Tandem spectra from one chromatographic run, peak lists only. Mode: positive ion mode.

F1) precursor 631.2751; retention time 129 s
156.1036 <122> | 166.0520 <125> | 199.1079 <172> | 209.0887 <158> | 222.1185 <135> | 240.1323 <183> | 263.1046 <1000> | 265.1006 <148> | 284.1871 <122> | 374.1288 <124> | 399.2044 <124> | 447.1207 <113> | 539.3132 <135> | 631.2722 <460>

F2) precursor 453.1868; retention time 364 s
84.0821 <182> | 149.0104 <146> | 162.1062 <134> | 181.0291 <127> | 198.9666 <139> | 269.1108 <139> | 275.0886 <130> | 276.1216 <134> | 319.1062 <136> | 360.0013 <130> | 375.3315 <141> | 413.1864 <164> | 436.2123 <136> | 453.1865 <1000>

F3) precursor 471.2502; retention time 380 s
115.9609 <123> | 120.9651 <166> | 237.2424 <97> | 240.0801 <97> | 298.0037 <98> | 311.2570 <240> | 351.2466 <145> | 395.1905 <100> | 413.2010 <218> | 414.2033 <111> | 431.2159 <1000> | 432.2201 <132> | 447.1818 <123> | 447.2631 <97>

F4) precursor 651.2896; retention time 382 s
117.0875 <60> | 123.0424 <49> | 135.1155 <68> | 149.1353 <54> | 155.0105 <189> | 211.0337 <68> | 211.0566 <60> | 229.0465 <72> | 234.9725 <118> | 237.9994 <52> | 289.0872 <47> | 325.2724 <1000> | 326.2777 <355> | 327.2822 <54>

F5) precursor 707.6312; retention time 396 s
175.0316 <119> | 200.1399 <111> | 349.2343 <102> | 365.3109 <1000> | 366.3204 <164> | 381.0133 <102> | 434.9457 <104> | 447.1864 <102> | 458.1832 <109> | 477.1538 <117> | 479.2404 <115> | 552.1471 <100> | 593.0163 <111> | 660.3338 <94>

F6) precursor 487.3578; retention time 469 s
103.0988 <120> | 162.9960 <103> | 164.9204 <124> | 175.1138 <122> | 210.1511 <111> | 223.0728 <113> | 239.0896 <111> | 311.1348 <118> | 325.2938 <120> | 345.2423 <109> | 372.2035 <109> | 406.4702 <129> | 437.1392 <148> | 487.3601 <1000>

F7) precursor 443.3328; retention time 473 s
129.0998 <140> | 135.0093 <101> | 158.1043 <105> | 173.0050 <122> | 175.0373 <109> | 176.0645 <115> | 260.0827 <95> | 298.2783 <97> | 309.2053 <109> | 311.1519 <87> | 331.0192 <120> | 360.1861 <91> | 403.3495 <87> | 443.3325 <1000>

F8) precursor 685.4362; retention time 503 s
184.0699 <19> | 245.1214 <21> | 255.2267 <21> | 281.0694 <24> | 339.2847 <23> | 353.2642 <23> | 363.1584 <20> | 390.9113 <22> | 429.1587 <20> | 519.2562 <19> | 574.2941 <20> | 677.1160 <21> | 677.2505 <24> | 685.4360 <1000>

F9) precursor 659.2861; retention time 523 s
124.0744 <189> | 311.9976 <129> | 346.8875 <123> | 408.7694 <150> | 415.8333 <203> | 439.2027 <275> | 455.2996 <125> | 495.2635 <1000> | 520.7731 <125> | 551.3240 <441> | 592.7516 <123> | 607.3907 <191> | 655.1353 <144> | 659.2847 <727>

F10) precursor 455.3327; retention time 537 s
171.1198 <169> | 173.9713 <154> | 175.1427 <163> | 189.0110 <154> | 217.0891 <188> | 283.2630 <166> | 287.8214 <163> | 289.0976 <200> | 313.2140 <166> | 315.1520 <157> | 316.2929 <182> | 328.1180 <163> | 370.6555 <151> | 455.3321 <1000>

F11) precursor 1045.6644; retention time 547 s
204.1367 <81> | 381.0178 <61> | 383.2220 <1000> | 383.2737 <81> | 383.3065 <93> | 384.2235 <320> | 384.2808 <90> | 384.3154 <63> | 385.2189 <224> | 386.2213 <67> | 684.2194 <63> | 685.4284 <479> | 686.4341 <232> | 687.4525 <136>

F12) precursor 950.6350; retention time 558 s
141.0983 <43> | 200.1209 <48> | 210.9297 <45> | 225.7498 <49> | 246.8296 <41> | 280.8190 <40> | 286.1788 <161> | 287.1890 <78> | 288.1942 <1000> | 288.2273 <114> | 289.1976 <301> | 290.1724 <102> | 622.8862 <41> | 638.9946 <40>

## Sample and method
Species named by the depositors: Homo sapiens
Mass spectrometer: maXis
Preparation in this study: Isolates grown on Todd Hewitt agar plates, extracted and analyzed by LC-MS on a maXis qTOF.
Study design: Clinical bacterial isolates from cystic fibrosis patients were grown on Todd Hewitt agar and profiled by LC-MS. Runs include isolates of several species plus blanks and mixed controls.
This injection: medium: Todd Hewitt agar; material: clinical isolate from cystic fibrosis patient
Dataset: CF Strains Todd Hewitt Agar
Keywords: Cystic fibrosis, bacterial isolates
Accession: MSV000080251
